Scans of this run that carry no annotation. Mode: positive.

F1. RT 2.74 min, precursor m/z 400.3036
mass	I(rel)
73.031	66
74.095	45
88.113	526
89.064	122
121.067	228
133.085	179
165.092	200
177.114	138
271.153	883
338.964	238
383.276	76
383.299	999
400.303	610

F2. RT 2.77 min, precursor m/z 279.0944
mass	I(rel)
98.976	999
149.025	169
158.994	502
159.035	520
201.047	415
219.050	60
279.092	839

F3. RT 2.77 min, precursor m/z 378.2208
mass	I(rel)
105.076	45
123.119	10
182.090	90
256.961	191
257.961	85
257.975	35
266.954	29
279.096	74
363.201	126
378.219	999

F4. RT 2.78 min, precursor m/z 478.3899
mass	I(rel)
88.112	469
478.386	999

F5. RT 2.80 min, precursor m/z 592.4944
mass	I(rel)
187.147	99
231.209	74
279.236	81
291.229	50
383.334	76
403.360	233
409.322	78
475.379	106
521.437	281
539.441	337
557.455	846
575.466	999

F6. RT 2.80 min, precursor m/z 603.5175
mass	I(rel)
305.265	34
323.277	183
543.378	77
603.515	999

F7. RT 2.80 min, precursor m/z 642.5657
mass	I(rel)
88.114	81
89.060	49
119.081	75
245.226	54
263.242	112
281.247	199
299.249	90
317.266	650
361.227	197
362.241	263
537.448	160
625.483	999
625.504	281
642.566	997

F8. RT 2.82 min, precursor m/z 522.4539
mass	I(rel)
86.096	63
102.126	172
132.144	118
159.114	86
184.074	999
487.398	75
487.426	452
505.423	153
505.442	115
522.448	468
522.462	156

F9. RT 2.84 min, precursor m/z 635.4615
mass	I(rel)
59.062	17
337.200	15
355.213	137
572.210	20
575.293	7
618.186	14
635.459	999

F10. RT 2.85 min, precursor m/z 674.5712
mass	I(rel)
100.112	191
184.073	320
362.234	76
527.305	184
614.179	452
614.203	66
614.325	66
614.425	259
616.160	232
636.393	168
657.492	148
674.562	999

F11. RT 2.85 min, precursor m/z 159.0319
mass	I(rel)
54.986	171
98.977	999

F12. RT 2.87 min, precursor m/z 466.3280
mass	I(rel)
294.316	282
312.329	87
448.316	234
448.338	20
466.332	999

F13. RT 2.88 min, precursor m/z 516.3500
mass	I(rel)
322.209	44
516.352	999

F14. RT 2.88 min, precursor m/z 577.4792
mass	I(rel)
435.336	126
478.207	528
494.238	402
517.201	412
517.351	137
517.364	412
523.459	138
559.471	999

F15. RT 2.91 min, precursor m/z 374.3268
mass	I(rel)
135.115	46
265.250	833
283.270	199
339.277	145
339.290	999
356.327	223
357.300	829
357.316	112
374.331	228

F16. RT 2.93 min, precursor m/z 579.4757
mass	I(rel)
476.204	160
543.488	192
561.488	686
562.498	130
579.483	999

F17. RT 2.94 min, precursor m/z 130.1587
mass	I(rel)
77.038	48
88.112	253
130.161	999

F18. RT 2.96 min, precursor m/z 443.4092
mass	I(rel)
217.928	57
309.205	137
322.992	105
323.227	999
383.247	190
443.408	82

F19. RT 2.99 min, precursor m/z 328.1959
mass	I(rel)
73.033	157
89.059	217
98.984	282
133.083	141
174.990	486
175.996	61
283.166	515
283.179	747
311.164	999
311.175	135
328.196	998

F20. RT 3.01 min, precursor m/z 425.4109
mass	I(rel)
59.063	96
69.073	69
88.115	500
100.109	373
102.122	42
253.132	132
323.228	447
324.228	324
326.306	999
407.245	418
425.413	428

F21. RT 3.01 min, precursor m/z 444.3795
mass	I(rel)
59.065	178
100.112	84
165.087	123
175.916	106
233.195	55
315.182	460
324.228	330
361.147	68
384.259	203
427.263	165
427.304	782
444.380	999

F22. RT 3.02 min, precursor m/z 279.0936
mass	I(rel)
54.990	201
98.976	999
99.014	90
149.024	317
158.998	953
159.032	761
201.047	476
219.024	50
219.060	351
219.101	167
279.096	618

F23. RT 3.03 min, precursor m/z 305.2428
mass	I(rel)
263.166	50
305.246	999

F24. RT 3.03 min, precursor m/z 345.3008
mass	I(rel)
98.989	211
153.059	45
174.989	230
181.014	99
225.003	83
262.976	149
327.283	133
327.296	50
328.015	228
328.081	999
345.297	631

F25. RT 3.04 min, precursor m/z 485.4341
mass	I(rel)
100.112	132
323.230	238
324.229	431
365.216	253
397.196	188
449.280	120
485.433	999

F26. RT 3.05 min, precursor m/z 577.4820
mass	I(rel)
265.221	76
405.365	71
449.342	74
457.166	105
478.202	143
517.238	80
517.323	80
517.364	85
523.459	139
541.479	82
559.427	66
559.477	898
560.394	83
577.477	999

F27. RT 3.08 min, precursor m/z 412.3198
mass	I(rel)
100.114	539
275.257	999
330.254	457
352.314	394
395.277	83
412.318	681

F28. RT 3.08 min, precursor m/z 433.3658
mass	I(rel)
433.216	161
433.231	54
433.261	999
433.344	36
433.370	664

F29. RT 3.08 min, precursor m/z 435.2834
mass	I(rel)
125.037	268
165.028	154
165.039	154
352.200	899
435.280	999

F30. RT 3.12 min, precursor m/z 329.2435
mass	I(rel)
98.985	380
174.995	191
176.991	87
251.002	123
252.998	164
312.160	18
329.242	999

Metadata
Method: QTOF positive mode
Run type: pooled QC
Project: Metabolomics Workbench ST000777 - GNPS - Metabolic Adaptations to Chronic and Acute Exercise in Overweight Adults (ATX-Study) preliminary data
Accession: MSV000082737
